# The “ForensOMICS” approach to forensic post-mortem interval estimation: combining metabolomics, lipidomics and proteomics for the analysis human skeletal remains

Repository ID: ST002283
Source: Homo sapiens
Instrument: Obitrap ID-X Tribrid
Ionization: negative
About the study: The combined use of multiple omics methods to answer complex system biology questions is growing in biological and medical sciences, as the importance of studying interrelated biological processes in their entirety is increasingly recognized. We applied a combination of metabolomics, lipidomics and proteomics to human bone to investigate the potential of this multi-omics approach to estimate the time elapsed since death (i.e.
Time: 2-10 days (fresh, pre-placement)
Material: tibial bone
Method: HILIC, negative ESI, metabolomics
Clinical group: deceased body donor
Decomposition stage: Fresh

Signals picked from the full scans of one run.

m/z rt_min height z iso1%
769.620 9.03 8.6e4 1 56
883.620 9.03 7.1e4 1 46
1103.605 9.03 6.4e4 1 58
714.415 9.03 5.8e4 - -
961.768 9.03 5.0e4 1 54
945.638 9.03 4.9e4 1 76
906.669 9.03 3.7e4 - -
905.666 9.03 3.7e4 - -
1171.594 9.03 3.2e4 - -
1025.589 9.03 3.1e4 1 75
650.570 9.04 1.4e5 1 57
817.653 9.04 1.4e5 - -
1031.774 9.04 8.8e4 1 78
511.174 9.04 6.0e4 - -
930.613 9.04 5.3e4 - -
404.289 9.04 5.3e4 - -
980.746 9.04 5.3e4 - -
1165.575 9.04 3.8e4 - -
625.260 9.04 3.1e4 - -
726.623 9.05 1.4e5 - -
957.602 9.05 7.6e4 - -
1097.587 9.05 6.9e4 - -
827.617 9.05 4.0e4 - -
859.626 9.06 1.4e5 1 66
863.657 9.06 5.6e4 - -
893.668 9.07 1.3e5 1 56
617.352 9.07 1.1e5 - -
970.747 9.07 1.0e5 - -
600.373 9.07 6.6e4 1 52
545.313 9.07 5.3e4 - -
832.450 9.07 5.3e4 - -
853.637 9.07 4.4e4 1 72
1057.755 9.07 4.2e4 1 59
583.213 9.07 4.1e4 - -
933.696 9.07 3.5e4 - -
1123.912 9.07 3.4e4 1 94
611.381 9.07 3.0e4 - -
726.475 9.07 3.0e4 - -
818.657 9.08 8.4e4 - -
960.716 9.08 6.0e4 - -
